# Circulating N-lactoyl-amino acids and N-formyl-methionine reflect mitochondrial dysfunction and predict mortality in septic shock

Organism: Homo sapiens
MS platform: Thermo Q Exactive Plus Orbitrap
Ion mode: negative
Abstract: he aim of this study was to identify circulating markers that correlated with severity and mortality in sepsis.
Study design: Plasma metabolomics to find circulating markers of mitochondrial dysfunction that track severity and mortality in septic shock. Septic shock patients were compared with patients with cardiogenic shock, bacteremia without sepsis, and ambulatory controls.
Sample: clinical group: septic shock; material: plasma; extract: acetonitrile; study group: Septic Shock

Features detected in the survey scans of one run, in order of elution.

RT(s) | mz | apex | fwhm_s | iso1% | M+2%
317 | 172.025 | 3.3e5 | 3 | - | -
317 | 350.061 | 2.8e5 | 3 | - | -
317 | 446.153 | 2.8e5 | 3 | - | -
317 | 385.089 | 2.7e5 | 6 | - | -
317 | 181.000 | 2.5e5 | 3 | - | -
317 | 343.995 | 2.3e5 | 3 | - | -
317 | 209.030 | 2.2e5 | 12 | - | -
317 | 112.999 | 2.2e5 | 3 | - | -
317 | 400.039 | 2.0e5 | 5 | - | -
317 | 199.969 | 1.8e5 | 8 | - | -
317 | 117.929 | 1.5e5 | 13 | - | -
317 | 88.988 | 1.3e5 | 8 | - | -
317 | 87.020 | 7.8e4 | 8 | - | -
317 | 97.005 | 7.3e4 | 5 | - | -
318 | 154.966 | 8.9e5 | 5 | - | -
318 | 266.946 | 5.7e5 | 5 | - | -
318 | 386.060 | 2.9e5 | 6 | - | -
318 | 83.764 | 2.7e5 | 5 | - | -
318 | 171.103 | 2.1e5 | 5 | - | -
318 | 96.960 | 2.1e5 | 5 | - | -
318 | 331.054 | 1.7e5 | 5 | - | -
318 | 174.041 | 1.4e5 | 5 | - | -
318 | 81.009 | 1.1e5 | 5 | - | -
318 | 96.970 | 7.8e4 | 7 | - | -
318 | 136.040 | 5.9e4 | 12 | - | -
319 | 209.067 | 6.3e5 | 6 | - | -
319 | 266.070 | 2.1e5 | 6 | - | -
319 | 199.007 | 1.1e5 | 7 | - | -
319 | 143.071 | 9.3e4 | 15 | - | -
320 | 147.030 | 9.8e5 | 11 | - | -
320 | 373.005 | 8.8e5 | 4 | - | -
320 | 322.083 | 8.4e5 | 7 | - | -
320 | 196.028 | 6.7e5 | 4 | - | -
320 | 135.037 | 2.8e5 | 5 | - | -
320 | 155.035 | 8.4e4 | 5 | - | -
320 | 115.004 | 6.0e4 | 7 | - | -
322 | 373.125 | 1.1e6 | 5 | - | -
322 | 101.061 | 9.9e5 | 12 | - | -
322 | 117.019 | 5.3e5 | 6 | - | -
322 | 134.977 | 2.7e5 | 4 | - | -
322 | 160.062 | 2.4e5 | 4 | - | -
322 | 204.977 | 1.5e5 | 5 | - | -
322 | 136.036 | 1.3e5 | 7 | - | -
322 | 96.009 | 1.2e5 | 34 | - | -
322 | 283.264 | 1.1e5 | 8 | - | -
322 | 123.902 | 9.0e4 | 6 | - | -
322 | 129.092 | 5.4e4 | 11 | - | -
323 | 185.082 | 6.9e5 | 5 | - | -
323 | 215.092 | 5.6e5 | 4 | - | -
323 | 157.062 | 4.3e5 | 6 | - | -
323 | 88.041 | 3.8e5 | 7 | - | -
323 | 219.052 | 3.3e5 | 6 | - | -
323 | 84.009 | 2.4e5 | 5 | - | -
323 | 94.981 | 2.2e5 | 12 | - | -
323 | 142.992 | 1.7e5 | 6 | - | -
323 | 239.024 | 1.2e5 | 5 | - | -
323 | 293.176 | 8.4e4 | 6 | - | -
323 | 334.839 | 7.0e4 | 6 | - | -
323 | 145.051 | 6.7e4 | 6 | - | -
324 | 74.024 | 1.1e6 | 4 | - | -
324 | 181.072 | 4.7e5 | 5 | - | -
324 | 688.971 | 3.7e5 | 5 | 22 | 27
324 | 269.088 | 3.2e5 | 5 | - | -
324 | 264.998 | 2.8e5 | 8 | - | -
324 | 247.022 | 2.3e5 | 5 | - | -
324 | 628.950 | 2.3e5 | 5 | - | -
324 | 244.113 | 1.3e5 | 8 | - | -
324 | 95.025 | 1.3e5 | 29 | - | -
324 | 726.927 | 1.2e5 | 9 | - | -
324 | 141.067 | 9.2e4 | 5 | - | -
324 | 254.891 | 5.5e4 | 7 | - | -
324 | 95.986 | 4.1e4 | 7 | - | -
324 | 110.036 | 3.9e4 | 8 | - | -
325 | 157.056 | 7.9e5 | 5 | - | -
325 | 187.001 | 5.7e5 | 9 | - | -
325 | 233.007 | 4.1e5 | 6 | - | -
325 | 343.074 | 4.1e5 | 6 | - | -
325 | 238.093 | 2.5e5 | 8 | - | -
325 | 277.033 | 2.4e5 | 6 | - | -
325 | 217.012 | 1.9e5 | 6 | - | -
325 | 435.031 | 1.7e5 | 7 | - | -
325 | 400.931 | 1.3e5 | 7 | - | -
325 | 157.123 | 1.3e5 | 35 | - | -
325 | 283.053 | 1.2e5 | 8 | - | -
325 | 172.001 | 1.1e5 | 8 | - | -
325 | 214.049 | 1.1e5 | 5 | - | -
325 | 394.859 | 8.4e4 | 7 | - | -
325 | 441.051 | 8.1e4 | 8 | - | -
325 | 294.960 | 7.0e4 | 9 | - | -
325 | 126.031 | 6.3e4 | 8 | - | -
325 | 215.015 | 5.6e4 | 7 | - | -
325 | 764.883 | 4.1e4 | 6 | - | -
326 | 156.926 | 6.0e5 | 10 | - | -
326 | 156.980 | 5.3e5 | 13 | - | -
326 | 190.011 | 3.1e5 | 10 | - | -
326 | 532.925 | 1.9e5 | 7 | - | -
326 | 168.991 | 1.4e5 | 5 | - | -
326 | 531.883 | 1.4e5 | 6 | - | -
326 | 122.960 | 1.1e5 | 10 | - | -
326 | 171.006 | 9.5e4 | 13 | - | -
326 | 100.041 | 6.9e4 | 21 | - | -
327 | 212.957 | 1.1e6 | 14 | - | -
327 | 191.056 | 7.5e5 | 5 | - | -
327 | 336.971 | 6.9e5 | 8 | 10 | 15
327 | 588.834 | 6.1e5 | 8 | 18 | 43
327 | 238.994 | 4.7e5 | 9 | - | -
327 | 434.948 | 4.7e5 | 8 | - | -
327 | 97.977 | 4.6e5 | 12 | - | -
327 | 454.919 | 4.1e5 | 7 | - | -
327 | 354.924 | 3.3e5 | 10 | - | -
327 | 217.108 | 3.2e5 | 5 | - | -
327 | 158.069 | 3.1e5 | 8 | - | -
327 | 155.924 | 2.8e5 | 8 | - | -
327 | 436.906 | 2.5e5 | 8 | - | -
327 | 882.765 | 1.9e5 | 6 | - | -
327 | 552.877 | 1.8e5 | 10 | - | -
327 | 171.067 | 1.7e5 | 5 | - | -
327 | 289.033 | 1.4e5 | 5 | - | -
327 | 534.883 | 1.3e5 | 5 | - | -
327 | 199.038 | 8.6e4 | 10 | - | -
327 | 112.040 | 8.6e4 | 13 | - | -
327 | 118.051 | 8.1e4 | 5 | - | -
327 | 127.051 | 7.4e4 | 5 | - | -
327 | 141.955 | 6.0e4 | 7 | - | -
329 | 392.880 | 9.4e5 | 15 | 7 | 26
329 | 335.930 | 7.9e5 | 9 | - | -
329 | 686.811 | 7.1e5 | 8 | - | -
329 | 452.901 | 6.2e5 | 9 | - | -
329 | 744.853 | 5.6e5 | 7 | 20 | 52
329 | 356.940 | 5.1e5 | 9 | - | -
329 | 490.857 | 4.7e5 | 12 | - | -
329 | 238.058 | 4.2e5 | 5 | - | -
329 | 338.929 | 4.1e5 | 9 | - | -
329 | 433.906 | 3.6e5 | 7 | - | -
329 | 604.865 | 3.4e5 | 9 | - | -
329 | 688.811 | 3.4e5 | 9 | - | -
329 | 552.895 | 3.0e5 | 7 | - | -
329 | 648.853 | 2.8e5 | 8 | - | -
329 | 116.978 | 2.0e5 | 17 | - | -
329 | 337.928 | 2.0e5 | 7 | - | -
329 | 240.952 | 1.9e5 | 8 | - | -
329 | 842.830 | 1.9e5 | 6 | - | -
329 | 201.017 | 1.8e5 | 12 | - | -
329 | 454.900 | 1.7e5 | 12 | - | -
329 | 492.855 | 1.6e5 | 14 | - | -
329 | 606.863 | 1.6e5 | 7 | - | -
329 | 293.919 | 1.1e5 | 10 | - | -
329 | 258.964 | 1.1e5 | 8 | - | -
329 | 435.905 | 1.1e5 | 6 | - | -
329 | 412.907 | 1.1e5 | 9 | - | -
329 | 510.884 | 9.1e4 | 6 | - | -
329 | 630.902 | 9.0e4 | 5 | - | -
329 | 356.923 | 7.5e4 | 9 | - | -
329 | 113.001 | 7.3e4 | 9 | - | -
329 | 690.810 | 6.5e4 | 6 | - | -
330 | 205.989 | 1.1e6 | 5 | - | -
330 | 784.787 | 5.0e5 | 7 | 19 | 45
330 | 550.878 | 4.7e5 | 8 | - | -
330 | 132.946 | 3.8e5 | 13 | - | -
330 | 237.952 | 3.4e5 | 9 | - | -
330 | 143.970 | 3.2e5 | 12 | - | -
330 | 256.947 | 3.1e5 | 15 | - | -
330 | 214.955 | 2.0e5 | 13 | - | -
330 | 650.852 | 1.8e5 | 10 | - | -
330 | 290.088 | 1.6e5 | 6 | - | -
330 | 844.827 | 1.0e5 | 5 | - | -
330 | 644.800 | 9.6e4 | 6 | - | -
330 | 314.931 | 8.7e4 | 8 | - | -
330 | 340.927 | 8.5e4 | 7 | - | -
330 | 391.896 | 7.5e4 | 9 | - | -
330 | 328.900 | 6.0e4 | 6 | - | -
331 | 479.948 | 1.2e6 | 6 | - | -
331 | 228.028 | 9.9e5 | 6 | - | -
331 | 157.055 | 7.6e5 | 5 | - | -
331 | 156.924 | 6.9e5 | 5 | - | -
331 | 156.970 | 4.8e5 | 10 | - | -
331 | 173.082 | 4.1e5 | 5 | - | -
331 | 582.934 | 3.3e5 | 5 | - | -
331 | 156.978 | 2.7e5 | 13 | - | -
331 | 238.026 | 2.3e5 | 5 | - | -
331 | 285.086 | 2.1e5 | 7 | - | -
331 | 134.944 | 1.4e5 | 14 | - | -
331 | 131.054 | 1.4e5 | 7 | - | -
331 | 211.082 | 7.3e4 | 8 | - | -
331 | 144.045 | 5.3e4 | 21 | - | -
332 | 386.979 | 1.1e6 | 5 | - | -
332 | 319.041 | 9.7e5 | 3 | - | -
332 | 580.936 | 8.1e5 | 6 | - | -
332 | 342.971 | 7.7e5 | 5 | - | -
332 | 511.985 | 7.5e5 | 5 | - | -
332 | 316.031 | 7.4e5 | 3 | - | -
332 | 172.012 | 7.1e5 | 6 | - | -
332 | 484.957 | 6.9e5 | 5 | - | -
332 | 157.013 | 6.0e5 | 12 | - | -
332 | 440.948 | 4.8e5 | 5 | - | -
332 | 191.007 | 4.7e5 | 6 | - | -
332 | 175.012 | 4.4e5 | 7 | - | -
332 | 260.065 | 4.2e5 | 5 | - | -
332 | 383.969 | 3.9e5 | 5 | - | -
332 | 289.003 | 3.9e5 | 5 | - | -
